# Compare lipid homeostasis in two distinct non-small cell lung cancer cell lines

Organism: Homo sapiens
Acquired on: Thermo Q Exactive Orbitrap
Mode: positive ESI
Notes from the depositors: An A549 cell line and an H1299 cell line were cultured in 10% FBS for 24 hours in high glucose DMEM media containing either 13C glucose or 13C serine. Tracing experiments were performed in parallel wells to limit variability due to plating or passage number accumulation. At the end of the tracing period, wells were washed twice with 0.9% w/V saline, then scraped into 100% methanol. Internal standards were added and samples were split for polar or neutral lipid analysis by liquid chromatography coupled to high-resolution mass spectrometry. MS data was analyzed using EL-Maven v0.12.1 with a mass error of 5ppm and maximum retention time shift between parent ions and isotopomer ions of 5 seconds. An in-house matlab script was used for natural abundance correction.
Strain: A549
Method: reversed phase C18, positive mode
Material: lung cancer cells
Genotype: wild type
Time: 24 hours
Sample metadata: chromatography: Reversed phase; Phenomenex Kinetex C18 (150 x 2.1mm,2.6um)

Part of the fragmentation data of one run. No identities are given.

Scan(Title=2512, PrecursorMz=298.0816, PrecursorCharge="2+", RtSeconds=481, mz_array=[300.062,284.030,282.051], intensity_array=[10000,1902,1008])

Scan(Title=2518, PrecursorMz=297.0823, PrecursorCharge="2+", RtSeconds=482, mz_array=[299.061,283.030,281.050,266.999,91.057,225.042], intensity_array=[10000,1925,905,336,306,304])

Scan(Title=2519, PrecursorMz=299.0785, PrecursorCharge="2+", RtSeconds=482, mz_array=[301.059,285.028,283.049,268.996], intensity_array=[10000,1761,972,461])

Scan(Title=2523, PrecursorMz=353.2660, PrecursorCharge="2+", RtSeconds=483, mz_array=[353.267,111.044,101.060,109.101,69.070,123.116,55.054,286.490,129.055,161.076,181.084,218.891,124.576,112.773,131.445,67.543,52.683,50.685,52.990,53.069,53.919,53.913], intensity_array=[10000,3862,3416,2256,1993,1342,1294,1251,1237,1110,1089,1072,939,924,891,862,844,836,825,771,760,694])

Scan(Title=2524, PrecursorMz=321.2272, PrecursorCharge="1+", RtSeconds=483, mz_array=[98.984,308.046,272.075,151.961], intensity_array=[10000,6157,5537,4685])

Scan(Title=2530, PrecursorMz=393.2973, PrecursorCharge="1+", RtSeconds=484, mz_array=[393.297,64.977,91.993,215.934,91.048,144.129,69.070,190.193], intensity_array=[10000,2100,1930,1659,1539,1539,1486,1447])

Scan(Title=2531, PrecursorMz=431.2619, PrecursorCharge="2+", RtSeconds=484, mz_array=[98.984,312.299,208.953,74.999,175.237,118.674,103.342,245.671,116.999,58.705,105.226,69.715,52.820,56.185], intensity_array=[10000,1133,976,807,681,633,625,619,566,558,549,519,503,459])

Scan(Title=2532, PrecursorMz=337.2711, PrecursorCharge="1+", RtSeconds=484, mz_array=[337.272,209.192,220.107,95.085,144.951,63.939], intensity_array=[10000,4670,4639,4551,4434,3752])

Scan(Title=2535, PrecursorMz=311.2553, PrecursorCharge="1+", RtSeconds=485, mz_array=[311.255,161.096,135.044,81.070,233.119,69.070,163.817,164.919,194.171,153.051,121.101], intensity_array=[10000,8804,4829,3301,3157,3152,3125,3088,3008,2915,2783])

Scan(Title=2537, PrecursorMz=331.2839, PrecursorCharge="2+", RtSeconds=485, mz_array=[171.014,239.112,57.070,71.085,153.003,95.085,85.101,313.273,223.118,155.018,307.210,109.101,83.085,98.984,81.070,221.102,67.054,97.101,137.008,239.236,257.246], intensity_array=[10000,4070,3289,2808,2164,2147,1841,1509,1370,1332,1328,1120,1115,1031,917,779,589,584,434,374,307])

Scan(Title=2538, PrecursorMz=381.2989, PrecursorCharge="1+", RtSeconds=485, mz_array=[69.070,95.085,381.296,121.101,97.101,302.055,83.086,127.991,101.114,50.977], intensity_array=[10000,9912,9414,6401,5938,5879,5815,5459,4956,4097])

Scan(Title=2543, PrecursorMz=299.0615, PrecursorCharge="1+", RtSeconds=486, mz_array=[285.027,283.049,299.062,268.997,91.057,73.047,227.039,164.920,154.964,225.044], intensity_array=[10000,4629,2798,1425,1080,939,679,655,575,546])

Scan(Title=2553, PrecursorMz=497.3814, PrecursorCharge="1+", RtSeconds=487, mz_array=[162.004,121.232,242.614,318.018,350.531,103.158,68.170,303.723,76.789,138.210,77.441,69.166,50.116,51.099], intensity_array=[10000,8970,8945,8848,8818,8369,8335,8198,7993,7749,7612,7305,6484,6040])

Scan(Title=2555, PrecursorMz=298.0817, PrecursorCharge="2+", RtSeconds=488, mz_array=[300.062,284.030,282.051,267.998], intensity_array=[10000,1987,817,334])

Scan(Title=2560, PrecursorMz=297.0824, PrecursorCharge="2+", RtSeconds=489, mz_array=[299.061,283.030,281.050,266.998,91.057], intensity_array=[10000,1969,869,369,311])

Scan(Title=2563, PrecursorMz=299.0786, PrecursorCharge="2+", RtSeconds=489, mz_array=[301.059,285.027,283.049], intensity_array=[10000,1804,869])

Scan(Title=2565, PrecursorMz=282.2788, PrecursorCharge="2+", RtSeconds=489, mz_array=[300.061,284.030,282.278,83.085,97.101,267.999,69.070,95.085,135.116], intensity_array=[10000,2520,887,555,422,402,390,302,300])

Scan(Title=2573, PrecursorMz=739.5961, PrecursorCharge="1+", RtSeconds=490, mz_array=[739.595,222.215,291.965,716.648,698.552,288.280,266.137,66.887], intensity_array=[10000,1022,967,941,940,888,782,739])

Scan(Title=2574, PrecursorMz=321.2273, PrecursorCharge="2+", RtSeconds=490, mz_array=[80.948,98.984,208.196,78.509,273.017,125.297,103.217,109.401,79.354,179.606,90.378,126.875,117.281,91.998,70.236,55.696,64.349,54.607,51.918], intensity_array=[10000,5840,5586,5366,5093,5044,4951,4890,4873,4846,4709,4668,4658,4578,4570,4463,4226,3899,3491])

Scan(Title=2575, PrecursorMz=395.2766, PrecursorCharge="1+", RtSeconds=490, mz_array=[395.277,117.941,392.139,252.112,98.123,51.923], intensity_array=[10000,2849,2776,2465,2345,2129])

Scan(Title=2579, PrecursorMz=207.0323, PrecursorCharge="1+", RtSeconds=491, mz_array=[60.056,207.032,95.085,135.862,64.977], intensity_array=[10000,8335,3770,2874,2773])

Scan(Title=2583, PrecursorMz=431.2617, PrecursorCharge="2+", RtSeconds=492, mz_array=[98.984,312.296,371.162,208.954,120.381,160.243,173.732,152.654,97.188,103.244,60.230,52.176], intensity_array=[10000,1194,934,909,646,642,632,592,564,550,524,455])

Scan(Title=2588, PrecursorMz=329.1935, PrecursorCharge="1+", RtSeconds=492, mz_array=[98.984,164.920,123.042,255.120,197.079,174.991,329.193,183.062,137.057,273.857,161.065,224.147], intensity_array=[10000,1688,1467,1281,1143,1080,969,967,780,595,581,573])

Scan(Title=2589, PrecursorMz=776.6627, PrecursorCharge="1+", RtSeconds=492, mz_array=[60.056,532.697,461.950,140.032,220.240,82.006], intensity_array=[10000,1202,1117,968,912,822])

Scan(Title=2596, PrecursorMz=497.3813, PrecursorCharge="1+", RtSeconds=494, mz_array=[465.316,497.380,381.243,336.973,77.922,90.055], intensity_array=[10000,5327,3542,3499,3425,3323])

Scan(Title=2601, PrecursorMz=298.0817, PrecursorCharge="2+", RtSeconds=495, mz_array=[300.061,284.030,282.051,267.999], intensity_array=[10000,1801,985,385])

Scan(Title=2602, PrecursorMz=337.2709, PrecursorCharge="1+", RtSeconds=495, mz_array=[337.272,280.108,93.920,98.053,82.051,51.965], intensity_array=[10000,6841,6416,5464,5254,4165])

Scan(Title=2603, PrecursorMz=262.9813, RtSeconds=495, mz_array=[204.912,259.432], intensity_array=[10000,9933])

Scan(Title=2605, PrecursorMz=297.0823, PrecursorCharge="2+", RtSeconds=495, mz_array=[299.061,283.030,281.050,266.998,91.057], intensity_array=[10000,2013,896,319,306])

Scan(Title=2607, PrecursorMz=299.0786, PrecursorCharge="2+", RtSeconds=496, mz_array=[301.059,285.027,283.049], intensity_array=[10000,1777,957])
